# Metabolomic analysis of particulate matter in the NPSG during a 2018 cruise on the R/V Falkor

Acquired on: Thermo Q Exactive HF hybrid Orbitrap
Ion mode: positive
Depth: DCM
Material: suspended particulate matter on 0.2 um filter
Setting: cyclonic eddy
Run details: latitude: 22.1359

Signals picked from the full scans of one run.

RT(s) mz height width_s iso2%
560 598.022 4.9e4 23 -
560 758.031 4.9e4 25 -
560 105.070 3.9e4 5 -
561 86.097 2.4e5 6 -
561 117.055 2.0e5 17 -
561 134.118 1.2e5 6 -
561 144.113 1.0e5 9 -
561 172.144 9.2e4 6 -
561 710.570 7.7e4 31 -
562 363.553 1.4e5 37 -
562 131.118 1.1e5 7 -
562 716.562 9.9e4 37 -
562 760.028 8.6e4 24 -
562 475.551 4.7e4 25 -
562 181.999 3.7e4 7 -
562 198.149 3.6e4 6 -
563 109.076 1.7e5 8 -
563 85.077 1.3e5 8 -
563 110.060 1.2e5 6 -
563 236.987 9.2e4 48 -
563 550.562 8.4e4 32 -
563 88.087 7.6e4 6 -
563 138.103 6.5e4 6 -
563 359.508 6.2e4 30 -
563 113.071 5.4e4 6 -
563 153.113 5.1e4 6 -
563 140.082 4.9e4 18 -
563 200.139 4.8e4 5 -
563 90.061 4.4e4 36 -
563 245.113 4.0e4 14 -
564 164.128 2.9e5 6 -
564 130.098 2.8e5 6 -
564 73.077 2.6e5 7 -
564 126.103 1.8e5 6 -
564 128.118 1.7e5 10 -
564 151.087 1.7e5 6 -
564 73.532 1.1e5 64 -
564 170.140 8.8e4 6 -
564 217.963 8.6e4 60 -
564 761.026 8.0e4 31 -
564 368.496 6.5e4 15 -
564 602.017 6.1e4 25 -
564 367.497 5.4e4 31 -
564 171.124 4.8e4 4 -
564 145.097 4.5e4 6 -
564 276.144 4.3e4 11 -
564 82.053 4.3e4 20 -
564 211.978 4.0e4 11 -
564 661.061 3.8e4 8 -
565 114.103 1.3e5 7 -
565 112.087 9.7e4 8 -
565 599.022 8.7e4 38 -
565 184.968 8.2e4 48 -
566 111.039 1.7e5 36 -
566 219.960 1.3e5 49 -
566 212.020 1.0e5 75 -
566 600.020 8.8e4 36 -
566 176.992 8.3e4 23 -
566 139.098 6.7e4 5 -
566 309.551 6.2e4 40 -
566 360.507 6.0e4 34 -
566 488.970 3.8e4 6 -
567 199.014 1.3e5 49 -
567 221.957 8.4e4 47 -
567 121.076 7.9e4 6 -
567 234.990 6.4e4 59 -
567 216.021 6.4e4 51 -
567 201.011 5.3e4 40 -
567 173.992 5.2e4 18 -
567 202.003 5.0e4 36 -
567 105.044 3.9e4 9 -
567 486.973 3.6e4 11 -
568 86.072 2.0e5 8 -
568 366.499 5.7e4 25 -
568 188.968 4.0e4 16 -
568 327.964 3.9e4 16 -
568 71.061 3.6e4 6 -
569 181.986 2.3e5 50 -
569 183.984 2.2e5 57 -
569 209.981 1.9e5 70 -
569 153.984 1.4e5 46 -
569 174.988 1.1e5 56 -
569 182.970 7.6e4 54 -
569 238.984 5.7e4 43 -
569 174.011 5.5e4 42 -
569 714.030 4.8e4 6 -
569 128.983 4.7e4 32 -
569 60.058 2.8e5 11 -
569 174.995 2.4e5 30 -
569 168.961 2.4e5 45 -
569 292.927 7.1e4 15 -
569 213.981 6.5e4 19 -
570 156.978 2.1e5 61 -
570 172.007 1.6e5 48 -
570 162.076 6.8e4 12 -
570 186.971 5.6e4 42 -
570 263.932 5.5e4 16 -
570 185.987 4.4e4 8 -
570 186.965 3.7e4 22 -
571 198.965 1.9e5 11 -
571 170.010 1.9e5 69 -
571 200.962 1.5e5 14 -
571 117.955 1.0e5 25 -
571 185.981 9.6e4 62 -
571 214.017 8.2e4 76 -
571 171.994 6.6e4 60 -
571 206.987 5.0e4 49 -
571 267.927 4.4e4 19 -
571 160.977 4.0e4 12 -
572 293.931 2.1e5 15 -
572 60.067 4.8e4 9 -
573 287.932 2.8e5 21 -
573 170.958 1.8e5 25 -
573 250.907 1.0e5 14 -
573 265.930 8.7e4 14 -
573 99.980 7.4e4 21 -
573 301.906 6.4e4 16 -
573 133.968 6.2e4 16 -
573 254.901 5.5e4 14 -
573 305.908 4.2e4 7 -
574 200.043 1.9e5 37 -
574 202.041 9.7e4 20 -
574 275.956 8.3e4 15 -
574 352.160 5.3e4 9 -
575 161.014 2.0e5 18 -
575 252.904 1.0e5 14 -
575 295.928 9.2e4 17 -
575 293.923 6.4e4 17 -
575 383.852 6.1e4 13 -
575 296.882 6.0e4 8 -
575 385.849 5.4e4 10 -
575 133.080 5.3e4 19 -
575 279.950 4.8e4 13 -
575 303.903 3.9e4 11 -
575 387.847 3.5e4 6 -
576 277.953 1.1e5 16 -
576 292.888 6.7e4 7 -
576 269.105 4.4e4 15 -
577 185.031 1.3e5 17 -
577 294.885 8.5e4 15 -
577 261.984 5.6e4 6 -
578 186.028 2.2e5 22 -
578 142.007 1.8e5 18 -
578 257.990 1.6e5 9 95
578 218.960 9.8e4 4 -
578 232.941 8.1e4 6 -
578 216.963 7.0e4 6 -
578 197.096 6.2e4 17 -
578 234.097 6.0e4 13 -
578 273.967 4.5e4 4 -
578 161.033 4.1e4 8 -
578 251.985 3.5e4 5 -
579 214.975 2.3e5 8 -
579 200.994 2.3e5 6 -
579 216.972 1.1e5 6 -
579 199.998 9.9e4 6 -
579 159.077 7.8e4 15 -
579 210.076 7.5e4 15 -
579 242.987 7.2e4 6 -
579 95.049 7.2e4 12 -
579 145.001 6.1e4 20 -
579 217.008 4.4e4 8 -
579 172.133 3.4e4 7 -
580 240.023 2.8e5 16 54
580 218.139 2.7e5 23 -
580 220.118 1.5e5 26 -
580 250.129 1.0e5 53 -
580 259.113 8.7e4 14 -
580 180.999 6.0e4 8 -
580 151.062 4.5e4 6 -
580 148.043 4.4e4 9 -
580 290.269 4.4e4 7 -
580 226.144 4.3e4 6 -
580 139.972 4.1e4 5 -
580 153.102 3.9e4 6 -
580 87.045 3.8e4 7 -
580 170.140 3.7e4 8 -
581 190.107 2.9e5 17 -
581 437.997 6.4e4 66 -
581 270.012 6.2e4 93 -
581 224.092 5.4e4 12 -
581 287.149 3.7e4 7 -
582 165.051 2.2e5 175 -
582 227.018 1.3e5 184 -
582 294.155 5.1e4 16 -
582 240.123 3.5e4 8 -
583 284.988 6.3e4 63 -
583 113.096 5.5e4 12 -
583 327.180 4.9e4 12 -
583 84.081 4.0e4 20 -
584 214.107 5.7e4 34 -
584 396.970 5.7e4 40 -
584 185.026 5.0e4 14 -
584 328.978 4.9e4 16 -
584 450.270 3.8e4 5 -
584 152.036 3.7e4 8 -
585 313.000 3.0e5 136 -
585 276.144 1.4e5 208 -
585 199.006 1.4e5 200 -
585 140.004 1.3e5 190 -
